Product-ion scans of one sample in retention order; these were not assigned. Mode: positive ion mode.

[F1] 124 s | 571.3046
86.096(4) 116.070(9) 120.080(6) 133.061(8) 183.147(4) 185.055(5) 185.164(11) 187.107(36) 197.130(10) 199.110(5) 201.123(4) 213.086(16) 213.121(8) 213.160(7) 215.139(57) 216.142(9) 217.133(13) 225.124(6) 226.117(5) 227.103(7) 229.152(5) 230.113(100) 231.116(13) 240.097(4) 243.134(26) 244.131(10) 245.128(11) 258.108(7) 268.092(14) 286.102(11) 329.181(7) 331.158(15) 339.168(4) 357.175(6) 367.159(10) 428.212(15)

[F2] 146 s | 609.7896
102.055(2) 110.071(2) 129.102(6) 143.118(2) 147.113(4) 167.081(7) 169.133(5) 181.099(3) 185.093(4) 195.077(5) 196.060(9) 197.128(3) 203.101(2) 213.087(6) 215.139(100) 216.141(11) 217.134(14) 218.137(2) 226.154(6) 227.108(3) 229.118(3) 241.083(2) 244.130(5) 244.164(27) 245.127(3) 245.169(3) 259.074(6) 277.084(10) 292.130(3) 310.138(2) 338.134(4) 391.231(4) 455.214(3) 488.285(8) 489.291(2) 521.208(3)

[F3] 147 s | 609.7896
84.045(2) 102.055(4) 110.071(2) 129.102(5) 143.119(2) 147.113(4) 167.080(7) 169.134(4) 183.114(2) 185.092(2) 195.076(7) 196.061(11) 197.128(3) 209.092(3) 213.086(7) 215.139(100) 216.141(14) 217.134(13) 218.139(3) 226.154(5) 227.106(2) 229.119(4) 241.082(4) 244.129(2) 244.165(29) 245.128(4) 245.166(5) 259.074(6) 277.085(11) 292.129(3) 338.133(4) 455.208(3) 457.206(2) 488.286(9) 489.287(4) 521.205(2)

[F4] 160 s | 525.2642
84.045(2) 84.082(3) 86.097(6) 110.071(37) 111.074(3) 127.087(2) 129.102(9) 130.050(9) 133.061(6) 147.077(28) 148.078(3) 155.081(3) 156.077(3) 166.062(3) 183.148(3) 197.127(2) 198.124(3) 199.107(5) 209.102(5) 211.144(3) 213.123(4) 215.139(4) 217.118(36) 218.121(4) 226.119(7) 227.110(21) 228.113(3) 231.097(4) 244.093(6) 244.129(100) 245.132(10) 302.133(5) 314.170(7) 341.218(3) 359.119(3) 436.182(6)

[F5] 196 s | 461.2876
86.096(3) 98.061(10) 99.064(2) 110.072(24) 120.082(4) 126.056(11) 129.102(2) 138.066(2) 147.077(2) 155.079(2) 166.088(3) 167.118(5) 169.134(29) 178.135(13) 183.113(4) 183.149(9) 195.113(6) 197.129(19) 198.130(4) 201.123(5) 206.104(2) 211.142(3) 213.123(3) 215.139(3) 223.156(24) 224.158(4) 229.155(7) 245.128(2) 251.150(16) 252.153(3) 263.140(100) 264.143(18) 265.145(3) 360.192(59) 361.195(19) 459.258(3)

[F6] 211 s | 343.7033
111.092(4) 112.087(40) 113.071(10) 113.090(3) 115.086(6) 120.081(14) 127.087(29) 137.071(3) 139.095(3) 140.082(9) 152.082(6) 154.098(12) 155.083(32) 157.109(15) 169.109(83) 170.111(7) 183.150(6) 186.135(42) 187.138(4) 197.104(54) 198.104(5) 207.113(4) 214.130(100) 215.133(11) 217.134(21) 229.155(30) 230.157(3) 235.109(4) 249.135(5) 252.134(3) 274.154(7) 294.156(7) 295.188(3) 310.200(8) 311.183(16) 312.183(4)

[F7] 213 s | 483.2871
86.097(9) 98.060(5) 101.071(3) 119.081(3) 126.057(8) 126.091(5) 129.101(3) 155.083(4) 167.082(3) 167.117(4) 169.134(6) 171.112(6) 181.098(4) 183.150(38) 184.152(4) 195.113(7) 199.107(3) 211.144(24) 212.103(7) 212.147(4) 215.139(100) 216.142(10) 230.113(8) 244.164(3) 294.180(9) 308.198(16) 309.198(5) 312.191(9) 316.187(6) 365.220(4) 391.232(10) 409.243(11) 410.248(4) 421.282(4) 426.268(6) 440.251(5)

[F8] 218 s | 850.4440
169.133(11) 183.148(15) 201.138(42) 211.144(11) 213.122(12) 215.140(12) 217.132(25) 226.120(16) 229.134(37) 230.113(60) 243.134(15) 244.130(36) 245.127(26) 257.128(67) 258.133(21) 263.138(20) 326.172(14) 326.206(18) 341.181(17) 344.181(19) 349.223(23) 360.194(39) 377.218(24) 383.227(19) 394.161(17) 411.201(34) 440.247(17) 444.244(16) 524.284(12) 588.303(13) 593.344(37) 594.342(15) 621.340(59) 622.338(24) 848.444(14) 850.446(100)

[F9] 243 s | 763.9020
120.083(4) 130.049(5) 136.077(5) 147.077(22) 155.083(6) 183.150(11) 211.147(7) 213.127(7) 215.141(7) 217.134(14) 227.104(9) 229.156(15) 230.114(12) 235.146(8) 244.131(100) 245.131(25) 246.135(5) 252.135(7) 261.123(4) 263.139(10) 326.207(16) 337.224(14) 338.229(4) 357.215(5) 360.193(8) 365.219(14) 383.227(4) 395.196(5) 399.203(4) 413.202(5) 538.356(4) 581.797(4) 582.300(5) 583.324(5) 609.342(6) 656.326(12)

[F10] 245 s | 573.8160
98.061(10) 110.072(14) 120.081(17) 136.076(13) 155.084(11) 167.118(12) 171.150(100) 183.147(15) 187.108(33) 195.113(19) 197.129(11) 199.109(21) 199.145(41) 215.141(10) 217.135(34) 227.104(22) 229.120(18) 229.156(21) 230.117(11) 245.129(36) 342.183(25) 344.183(23) 358.215(10) 425.212(20) 425.714(11) 426.218(37) 426.719(17) 427.222(13) 427.272(11) 455.265(21) 472.291(12) 474.746(93) 475.248(40) 475.748(20) 494.222(11) 508.248(11)

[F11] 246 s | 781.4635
110.074(14) 116.071(16) 120.082(15) 136.077(12) 147.078(18) 183.149(30) 195.116(13) 199.111(12) 203.102(13) 211.144(27) 212.106(12) 213.123(17) 215.142(35) 217.123(28) 226.121(22) 229.156(100) 230.117(37) 230.161(22) 244.130(43) 245.075(12) 245.122(38) 263.141(22) 326.209(32) 331.162(18) 339.208(13) 341.182(25) 343.132(12) 344.185(36) 360.190(17) 373.187(12) 383.230(30) 399.204(12) 410.202(13) 424.162(18) 556.317(15) 583.330(16)

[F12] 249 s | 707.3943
110.071(20) 116.071(33) 120.082(16) 126.055(15) 127.087(15) 141.103(22) 155.084(28) 169.098(27) 183.150(59) 186.125(100) 211.145(34) 213.125(23) 214.121(25) 215.141(16) 217.134(22) 229.156(38) 230.115(22) 244.130(25) 245.124(24) 263.140(20) 284.125(30) 302.154(15) 313.153(18) 326.207(33) 360.193(49) 381.695(22) 397.210(20) 410.207(15) 428.214(21) 438.238(15) 507.263(81) 508.267(27) 543.307(18) 543.806(17) 600.838(18) 601.340(19)

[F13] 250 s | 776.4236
101.070(6) 120.080(5) 169.133(10) 183.150(6) 195.111(7) 197.128(17) 209.090(6) 211.144(8) 215.138(8) 217.134(7) 229.154(9) 230.113(27) 244.130(6) 245.113(100) 246.117(14) 296.195(13) 326.207(7) 331.159(15) 342.179(14) 355.161(8) 395.264(9) 397.241(9) 427.269(6) 455.265(15) 472.289(8) 496.314(6) 527.283(5) 555.324(6) 583.321(32) 584.323(11) 608.339(5) 626.347(8) 707.407(11) 708.406(5) 725.417(16) 726.422(7)

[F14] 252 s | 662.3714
101.072(6) 120.079(12) 147.075(7) 148.060(7) 169.135(8) 183.148(8) 195.112(7) 197.129(11) 199.108(13) 209.092(6) 211.145(8) 213.088(6) 215.139(7) 217.132(9) 227.102(12) 229.153(13) 230.114(9) 242.150(7) 244.129(46) 245.113(100) 246.116(11) 280.163(6) 296.199(9) 297.187(9) 298.174(20) 341.181(12) 342.182(14) 358.208(6) 369.253(7) 397.242(20) 427.271(8) 455.265(11) 472.292(9) 496.312(18) 497.311(7) 583.321(15)

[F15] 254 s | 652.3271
86.096(30) 110.072(66) 116.071(67) 120.081(64) 136.077(31) 169.133(33) 181.099(30) 183.149(99) 195.113(46) 197.130(31) 198.125(30) 211.145(56) 212.140(35) 217.084(29) 217.132(42) 226.117(67) 227.106(45) 229.154(52) 230.114(29) 230.158(32) 235.118(43) 244.128(62) 245.116(30) 249.099(37) 266.125(53) 278.148(48) 296.161(38) 310.216(33) 331.162(55) 363.177(69) 377.219(35) 395.223(31) 419.720(31) 420.224(30) 428.212(100) 567.796(32)

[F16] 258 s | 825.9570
169.133(9) 197.129(16) 199.108(20) 227.102(46) 228.105(6) 229.117(16) 230.113(35) 244.128(10) 245.124(9) 247.127(7) 296.196(24) 298.175(9) 326.169(8) 331.160(18) 342.181(13) 344.181(100) 345.184(17) 395.264(11) 397.245(9) 430.226(7) 454.228(6) 455.264(14) 472.239(7) 472.291(8) 496.309(8) 527.279(6) 555.326(5) 583.321(42) 584.324(15) 608.337(8) 626.347(15) 682.392(7) 707.406(22) 708.405(12) 725.417(35) 726.419(16)

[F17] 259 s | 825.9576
120.080(9) 169.134(11) 197.128(21) 199.108(26) 227.102(51) 229.117(22) 229.155(10) 230.113(42) 244.129(11) 245.125(9) 247.127(12) 296.196(31) 298.175(10) 326.170(9) 331.160(24) 342.179(13) 344.181(100) 345.184(17) 395.264(16) 397.242(9) 427.269(9) 454.225(9) 455.264(18) 456.265(8) 472.239(11) 486.268(8) 496.311(8) 583.322(45) 584.326(21) 608.340(8) 626.349(14) 682.390(8) 707.408(21) 708.405(8) 725.416(31) 726.418(11)

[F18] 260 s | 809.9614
126.055(5) 166.086(2) 167.118(2) 169.134(4) 183.147(2) 195.112(6) 197.126(7) 200.139(10) 211.144(3) 215.137(4) 228.134(3) 229.154(6) 230.113(2) 244.128(3) 245.119(2) 263.139(45) 264.141(7) 296.196(3) 308.194(4) 325.184(2) 342.179(3) 344.183(3) 360.191(100) 361.194(26) 362.195(5) 391.229(2) 409.244(6) 440.246(2) 459.258(4) 537.300(2) 620.339(2) 638.349(6) 639.351(3)

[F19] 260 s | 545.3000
110.072(14) 116.070(14) 120.081(19) 127.086(19) 129.100(16) 136.075(32) 155.082(28) 167.084(13) 173.128(75) 180.077(11) 183.114(10) 183.148(25) 200.137(13) 201.125(53) 211.111(14) 211.144(10) 217.133(34) 229.154(100) 230.157(13) 233.129(11) 235.143(25) 237.131(11) 238.098(30) 239.101(14) 245.128(30) 263.137(14) 266.091(23) 286.175(15) 287.178(10) 300.187(15) 326.205(16) 346.153(12) 383.228(23) 399.201(13) 422.236(10) 456.219(10)

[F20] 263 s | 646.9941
110.071(27) 116.070(27) 120.080(42) 155.092(20) 183.148(27) 195.111(33) 199.108(16) 212.138(23) 217.081(24) 217.133(22) 226.118(57) 229.155(23) 235.119(22) 245.122(16) 249.100(16) 266.124(37) 278.150(43) 296.160(22) 314.133(16) 315.150(25) 326.206(17) 331.161(63) 363.176(34) 377.215(16) 395.226(22) 405.718(16) 419.720(23) 420.218(24) 428.212(100) 429.216(24) 468.244(17) 500.238(26) 607.821(17) 616.831(22) 617.329(16) 628.290(24)

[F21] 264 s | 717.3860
120.081(20) 148.063(14) 169.133(56) 171.149(13) 183.149(14) 195.112(18) 197.128(13) 200.139(16) 211.142(13) 217.133(22) 229.156(25) 230.114(15) 244.129(26) 245.114(100) 246.116(28) 255.112(16) 283.111(13) 292.128(16) 296.197(15) 310.141(41) 311.144(13) 342.178(27) 344.183(13) 381.213(31) 409.207(56) 410.208(13) 427.266(22) 455.264(31) 472.289(19) 486.267(17) 508.275(41) 509.278(18) 555.330(17) 583.320(65) 584.322(26) 607.342(20)

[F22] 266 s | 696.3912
86.097(6) 120.080(11) 141.102(6) 155.118(10) 167.118(6) 169.133(6) 183.112(8) 195.113(9) 197.128(7) 200.139(56) 201.138(6) 217.133(14) 227.102(7) 228.135(10) 229.153(7) 245.113(100) 246.116(12) 296.194(6) 308.198(6) 331.159(6) 342.180(24) 343.184(7) 355.162(7) 358.210(7) 409.243(7) 427.268(10) 428.210(8) 455.262(16) 456.267(5) 472.291(9) 486.269(7) 537.300(6) 583.323(33) 584.324(11) 620.335(8) 638.349(17)

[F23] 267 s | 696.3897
86.097(6) 120.080(15) 126.055(6) 148.060(7) 155.117(7) 169.134(6) 181.097(6) 183.112(7) 183.149(6) 195.113(13) 197.128(7) 200.139(44) 201.125(8) 209.091(6) 211.142(6) 217.133(10) 228.133(13) 229.152(9) 245.113(100) 246.116(15) 308.198(8) 342.180(21) 343.183(6) 358.211(10) 409.245(7) 427.268(10) 428.215(7) 455.264(17) 456.268(6) 472.288(11) 486.269(7) 555.330(7) 583.324(30) 584.325(10) 620.341(8) 638.348(18)

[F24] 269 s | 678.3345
86.098(3) 110.072(3) 116.071(12) 120.079(5) 129.102(3) 183.149(53) 184.153(6) 195.113(3) 197.129(3) 211.144(57) 212.146(6) 213.155(3) 226.119(4) 227.102(4) 229.155(16) 230.111(3) 230.159(3) 240.051(8) 244.127(4) 245.129(5) 258.064(16) 325.140(100) 326.141(22) 326.206(28) 327.207(5) 342.181(3) 344.178(4) 353.135(57) 354.138(9) 450.186(7) 451.186(4) 527.283(3) 563.271(7) 564.275(3) 675.344(4) 678.325(4)

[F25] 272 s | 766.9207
120.080(16) 169.133(57) 195.111(11) 197.128(24) 199.107(30) 217.133(12) 227.102(48) 229.117(20) 245.127(22) 247.128(13) 268.202(14) 292.129(14) 296.194(12) 310.139(45) 311.141(11) 342.180(25) 343.183(9) 344.181(90) 345.184(19) 358.214(9) 381.212(53) 382.215(14) 409.207(100) 410.210(31) 427.270(8) 454.229(9) 455.263(33) 456.265(11) 472.288(17) 480.281(31) 508.275(85) 509.278(30) 555.325(13) 583.322(91) 584.324(31) 607.344(20)

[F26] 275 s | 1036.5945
183.151(3) 199.109(7) 211.141(4) 227.103(26) 228.108(4) 229.119(5) 229.153(3) 245.116(6) 247.128(6) 308.196(4) 326.169(4) 326.202(4) 342.181(7) 344.180(100) 345.184(19) 346.185(3) 409.242(3) 454.228(7) 455.262(9) 456.265(4) 472.239(9) 472.290(4) 473.293(4) 531.279(3) 555.327(3) 583.322(23) 584.325(10) 585.325(5) 638.349(5) 651.385(3) 733.417(3) 751.432(8) 752.436(4) 926.499(26) 927.497(12) 1032.602(4)

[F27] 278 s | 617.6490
110.072(24) 120.081(36) 130.051(13) 147.077(22) 171.149(15) 183.150(18) 211.144(11) 217.130(14) 229.153(25) 235.119(22) 244.128(100) 245.130(20) 266.124(30) 267.128(15) 278.149(25) 296.160(21) 326.206(13) 331.953(11) 341.181(81) 342.184(32) 351.955(14) 363.176(22) 367.232(14) 393.969(23) 395.228(22) 413.978(14) 415.972(12) 419.714(15) 455.986(26) 468.240(11) 475.994(21) 477.987(47) 540.005(100) 558.014(39) 558.293(13) 607.833(16)

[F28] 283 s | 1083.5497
181.098(8) 215.137(9) 229.155(8) 230.109(10) 244.128(14) 252.132(7) 296.191(9) 312.148(11) 337.221(19) 338.228(7) 344.177(9) 345.191(7) 365.216(11) 366.218(7) 383.221(10) 399.199(8) 512.276(11) 577.294(9) 583.331(11) 609.341(23) 610.339(7) 676.361(8) 685.348(8) 691.331(7) 719.331(16) 720.343(9) 772.392(9) 839.429(12) 920.497(7) 986.520(8) 1033.608(7) 1055.559(19) 1056.550(7) 1065.541(8) 1066.529(9) 1083.543(100)

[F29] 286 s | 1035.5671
167.115(13) 216.104(10) 217.131(11) 227.100(15) 229.117(11) 229.155(16) 231.123(10) 244.129(25) 245.113(100) 246.117(29) 296.193(14) 326.204(17) 342.183(20) 344.176(26) 355.160(10) 358.208(12) 367.269(10) 374.172(12) 383.228(18) 409.248(12) 455.262(17) 456.203(10) 519.288(11) 583.320(41) 584.320(20) 620.342(10) 638.344(18) 827.425(30) 828.428(16) 848.445(15) 926.498(12) 927.487(11) 933.540(11) 969.489(10) 1032.597(20) 1033.609(12)

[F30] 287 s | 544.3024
116.071(79) 120.080(24) 127.085(24) 129.063(31) 136.074(40) 155.080(28) 168.066(19) 183.149(50) 187.106(20) 197.128(18) 199.105(23) 213.087(30) 215.139(21) 218.090(19) 229.154(100) 233.137(53) 244.094(21) 245.128(20) 252.079(41) 255.111(25) 261.135(46) 268.109(29) 278.089(19) 296.108(20) 296.164(18) 312.158(19) 337.223(21) 353.141(36) 353.227(92) 358.186(18) 359.195(29) 365.219(29) 374.183(22) 376.221(18) 475.213(29) 533.247(20)

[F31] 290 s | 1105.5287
118.092(5) 138.057(6) 186.101(4) 227.098(9) 227.135(5) 229.158(6) 230.110(12) 240.104(4) 244.125(5) 245.118(8) 266.126(4) 323.180(5) 326.207(7) 344.184(14) 345.180(5) 349.196(4) 355.160(4) 383.229(6) 384.229(4) 427.428(5) 428.216(7) 455.263(7) 583.332(4) 584.324(4) 632.574(4) 636.229(4) 682.335(5) 694.141(4) 795.903(5) 827.426(4) 926.503(8) 1057.556(5) 1084.555(6) 1103.485(4) 1103.572(10) 1105.531(100)

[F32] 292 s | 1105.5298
121.083(5) 148.121(5) 200.182(6) 215.139(7) 227.102(7) 229.151(8) 230.110(13) 244.126(11) 245.111(7) 247.128(6) 326.211(9) 327.169(6) 341.178(5) 344.178(10) 360.187(7) 365.208(12) 383.244(7) 413.247(5) 428.214(5) 455.267(7) 456.258(6) 472.289(5) 513.315(5) 583.321(8) 584.322(5) 609.360(5) 646.771(5) 809.407(5) 827.413(6) 927.476(6) 979.896(5) 998.508(5) 999.016(6) 1006.450(5) 1084.560(9) 1105.526(100)

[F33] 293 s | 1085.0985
183.149(18) 211.140(21) 226.126(18) 227.100(34) 229.120(32) 229.157(21) 230.115(17) 245.126(26) 308.200(15) 309.158(18) 312.157(18) 337.228(23) 344.181(100) 345.184(21) 361.161(15) 365.214(27) 383.235(18) 391.223(24) 409.245(18) 472.239(20) 519.277(18) 570.291(15) 583.319(48) 584.321(18) 609.328(20) 610.348(18) 638.344(29) 719.333(21) 839.413(16) 848.449(21) 926.491(34) 927.489(20) 977.592(18) 1032.608(17) 1033.611(16) 1083.543(77)

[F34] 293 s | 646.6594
110.071(34) 115.087(17) 120.080(31) 129.100(23) 136.074(15) 183.148(28) 195.113(31) 197.126(22) 199.111(18) 207.120(16) 217.081(19) 217.135(15) 226.118(52) 229.155(100) 235.117(19) 244.125(21) 245.115(21) 257.145(25) 266.124(29) 296.156(29) 301.165(15) 314.133(17) 314.657(16) 323.169(29) 326.205(17) 331.158(29) 340.186(28) 341.186(23) 365.175(19) 395.233(24) 405.725(17) 428.212(36) 429.215(34) 489.267(18) 526.260(18) 644.013(27)

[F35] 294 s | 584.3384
84.079(22) 110.072(20) 116.078(18) 120.081(28) 129.066(17) 129.102(27) 130.053(26) 130.066(35) 136.073(21) 158.062(32) 167.077(21) 183.149(17) 195.147(24) 199.110(17) 201.122(17) 210.127(16) 211.181(50) 215.139(100) 226.124(36) 229.134(46) 229.138(39) 229.151(75) 230.135(16) 243.150(60) 279.134(18) 296.101(22) 308.129(18) 324.206(24) 326.209(16) 342.216(29) 343.219(19) 370.212(22) 392.238(18) 414.217(21) 558.011(73) 566.334(18)

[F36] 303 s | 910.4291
86.097(13) 145.064(10) 156.076(8) 183.148(9) 199.104(9) 227.106(10) 229.154(10) 244.126(11) 245.125(10) 264.141(7) 297.177(9) 311.119(8) 326.202(8) 331.159(10) 343.201(9) 354.236(9) 360.194(10) 383.223(8) 464.203(16) 480.140(9) 495.749(8) 543.247(8) 558.293(8) 559.312(9) 611.294(8) 622.028(10) 639.366(9) 686.959(9) 715.922(8) 716.321(8) 739.304(8) 767.863(8) 797.347(8) 863.398(8) 885.883(8) 910.432(100)

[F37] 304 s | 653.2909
84.083(17) 86.100(18) 98.061(23) 112.088(26) 126.059(31) 136.078(23) 166.097(17) 181.095(21) 211.143(19) 213.061(31) 215.138(23) 217.117(100) 225.067(25) 229.157(32) 230.112(27) 244.129(19) 245.118(25) 266.123(19) 269.157(20) 276.122(19) 280.142(28) 281.122(30) 296.104(39) 298.154(36) 317.193(18) 324.096(62) 325.096(26) 326.204(48) 327.210(20) 331.187(26) 409.168(21) 416.705(19) 440.249(20) 457.229(19) 496.192(18) 647.264(25)

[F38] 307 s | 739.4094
120.082(18) 129.101(16) 136.077(20) 156.077(10) 183.151(24) 211.145(14) 212.140(14) 217.106(13) 217.132(14) 218.133(15) 229.155(78) 230.111(16) 230.159(19) 231.159(9) 245.114(10) 246.125(10) 247.123(11) 266.118(17) 273.133(100) 274.137(17) 296.242(10) 301.128(60) 302.131(16) 326.201(14) 344.183(18) 383.217(11) 398.181(26) 399.181(12) 420.716(9) 439.296(24) 440.284(11) 531.732(10) 583.309(11) 613.780(9) 618.376(11) 637.317(10)

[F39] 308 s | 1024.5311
86.098(14) 148.060(20) 209.094(19) 215.142(23) 230.149(20) 245.113(58) 246.121(22) 272.171(14) 283.130(15) 295.163(50) 342.182(29) 348.227(16) 355.161(17) 373.173(21) 374.111(17) 392.219(80) 434.774(19) 455.263(15) 511.293(25) 511.904(17) 539.283(98) 540.287(40) 541.289(17) 583.320(56) 584.315(19) 585.329(14) 624.373(14) 626.788(14) 651.273(18) 652.367(100) 653.379(23) 780.430(25) 805.408(16) 827.410(24) 884.469(15) 907.351(15)

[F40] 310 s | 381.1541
77.037(3) 84.048(4) 84.081(4) 96.083(4) 105.034(100) 106.037(13) 109.105(4) 110.072(6) 111.076(4) 114.102(3) 116.068(5) 131.064(3) 146.035(11) 157.111(3) 163.061(8) 164.065(4) 167.069(4) 175.062(4) 176.098(3) 176.151(3) 186.105(7) 200.109(3) 212.082(4) 231.120(24) 231.170(3) 232.124(6) 235.111(4) 258.096(3) 261.180(4) 267.086(3) 268.066(3) 269.123(4) 280.142(7) 302.098(3) 319.058(4) 381.154(17)

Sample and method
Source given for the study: environmental samples
Mass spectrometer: maXis
Preparation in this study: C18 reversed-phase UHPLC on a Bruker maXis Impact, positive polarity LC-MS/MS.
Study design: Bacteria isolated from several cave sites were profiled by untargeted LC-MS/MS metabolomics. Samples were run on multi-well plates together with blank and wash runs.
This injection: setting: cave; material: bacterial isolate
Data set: Cave Bacteria Metabolic Profiling
